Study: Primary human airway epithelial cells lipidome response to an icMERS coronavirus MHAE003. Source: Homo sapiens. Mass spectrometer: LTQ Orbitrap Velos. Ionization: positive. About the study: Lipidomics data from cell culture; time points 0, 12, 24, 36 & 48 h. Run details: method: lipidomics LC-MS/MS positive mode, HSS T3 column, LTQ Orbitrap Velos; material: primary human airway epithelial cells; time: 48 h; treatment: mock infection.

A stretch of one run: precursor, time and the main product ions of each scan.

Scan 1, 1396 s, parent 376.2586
209.2281 49
291.3642 47
293.2488 282
302.2494 148
304.3798 57
316.3808 52
320.3103 254
341.2738 71
358.3695 999
359.2389 204

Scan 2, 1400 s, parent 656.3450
543.5208 240
544.6127 179
580.6064 633
596.6011 185
598.4781 240
600.4355 191
611.5851 176
637.9283 228
638.5770 713
639.5925 999

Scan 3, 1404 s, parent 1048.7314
309.3192 654
310.1033 34
335.3085 46
353.3525 86
441.3566 76
485.4846 38
723.6638 44
987.8773 30
1031.8138 999
1032.5032 44

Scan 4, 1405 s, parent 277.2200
111.1230 136
135.0907 65
137.0864 52
149.0482 77
151.0238 42
163.2044 176
175.1211 999
203.1513 47
221.1076 42
259.1639 323

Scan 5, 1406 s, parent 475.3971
321.3410 156
363.3355 568
364.3160 51
401.2540 45
403.4341 59
419.2637 999
457.4501 149
458.4647 22
460.4938 111
466.6649 40

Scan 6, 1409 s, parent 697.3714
577.6796 113
599.5295 408
610.4999 139
639.4622 999
640.4486 176
641.4205 167
670.4952 245
678.5837 122
679.5311 530
680.5583 216

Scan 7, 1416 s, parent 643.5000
378.3152 210
445.4415 134
475.4597 185
490.5053 341
501.5213 83
531.4831 999
557.5804 812
587.5077 197
613.6296 299
615.5664 62

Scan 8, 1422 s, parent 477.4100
209.1605 47
210.1654 29
321.3629 153
322.3593 281
363.3588 355
364.3336 999
365.2859 107
404.4178 118
461.4624 344
462.4376 44

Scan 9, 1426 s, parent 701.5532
588.5635 342
589.5229 679
614.5148 195
616.5416 225
641.5733 262
643.5831 999
665.4940 241
669.4944 206
683.5885 934
684.5464 659

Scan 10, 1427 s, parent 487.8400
99.0437 43
121.1006 39
133.0856 100
176.9917 205
177.9955 39
195.0018 37
309.2780 477
443.2516 125
444.2553 999
445.2599 152

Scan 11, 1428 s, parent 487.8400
309.3231 114
310.2891 39
426.3386 21
443.2943 26
444.3031 203
445.3476 45
469.3623 31
470.4838 49
479.0417 999
479.9092 28

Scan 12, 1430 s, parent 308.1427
207.1378 127
224.1066 128
235.2640 145
236.2665 210
243.7486 250
250.0186 239
266.2976 193
289.3307 390
290.3010 999
291.2226 199

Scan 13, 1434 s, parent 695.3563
433.4989 379
611.5742 398
635.4492 524
637.2798 330
638.4811 469
639.4673 937
663.4558 356
677.4928 587
678.3820 738
686.9359 999

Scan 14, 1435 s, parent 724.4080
625.6462 304
626.7399 182
637.5455 495
638.6443 229
639.4899 171
690.6338 404
705.6691 182
706.5934 999
707.4875 651
715.5917 207

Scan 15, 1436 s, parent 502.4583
140.1337 75
251.2216 40
363.3534 467
364.0005 21
390.3648 999
391.0511 49

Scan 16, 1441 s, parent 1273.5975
469.1436 21
525.3087 127
581.3232 441
637.3820 999
638.1808 32

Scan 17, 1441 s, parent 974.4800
506.3301 146
581.4345 158
637.4917 999
638.4966 371
639.6479 134
654.3059 166
655.2902 154
656.5653 467
830.4888 152
956.6603 188

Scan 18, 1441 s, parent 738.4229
534.7684 87
597.6318 79
637.4288 730
638.4233 475
639.4370 999
651.3463 66
659.5754 72
681.3746 110
720.4132 353
721.6244 237

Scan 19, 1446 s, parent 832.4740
194.9858 613
196.0369 999
355.2897 676
514.5595 249
551.5496 197
637.7825 290
647.6523 266
702.2109 181
814.6722 645
815.7090 301

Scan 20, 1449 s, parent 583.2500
337.0233 549
338.0266 416
393.0856 455
394.0890 556
395.0911 159
470.1206 289
525.1804 163
526.1831 999
527.1857 365
583.2484 405

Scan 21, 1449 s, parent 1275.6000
525.3053 84
526.2938 88
527.3244 59
581.3750 387
582.3577 296
583.3541 216
637.4310 709
638.4103 999
639.3517 698
640.2782 66

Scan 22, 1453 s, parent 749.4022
579.6238 223
594.5677 297
636.6014 423
637.5909 490
659.6653 321
691.6379 354
709.5276 214
720.6458 377
730.8521 233
731.9795 999

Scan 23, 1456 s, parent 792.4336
299.3315 199
607.7310 439
622.3610 336
625.6368 431
637.4803 337
657.0697 244
663.4792 261
774.6825 999
775.5927 500
776.4539 234

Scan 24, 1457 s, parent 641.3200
395.0893 63
396.0918 77
397.0964 44
525.1638 59
527.1835 54
528.1867 202
529.1896 251
584.2497 347
585.2525 999
641.3154 217

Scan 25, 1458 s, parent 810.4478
336.3225 128
692.3560 124
710.7694 148
716.7073 168
721.4792 145
724.5865 139
750.8446 771
763.9935 140
792.7032 194
793.7465 999

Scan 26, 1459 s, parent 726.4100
610.5745 274
611.5613 382
627.7092 512
637.4525 999
638.4279 243
677.5895 295
699.3265 641
707.6346 248
708.7466 507
709.5514 269

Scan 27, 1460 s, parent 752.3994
199.1267 242
255.2194 684
307.2452 999
637.3662 676
638.3504 488
656.6843 270
689.6138 227
693.1571 396
734.6237 698
735.5624 880

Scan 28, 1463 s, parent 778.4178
637.4427 654
638.4788 999
659.5168 699
660.6302 121
664.6792 121
665.7097 140
719.5466 271
759.6832 237
760.6565 612
761.6741 289

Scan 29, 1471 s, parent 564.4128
424.4724 24
462.4275 20
480.4561 999
481.1902 65
508.4584 444
546.5043 52
547.4087 20

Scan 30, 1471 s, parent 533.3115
377.4055 132
378.2885 82
392.3640 96
419.3876 153
420.4071 999
421.3877 285
514.5225 68
515.4866 270
516.4911 54
517.5637 51
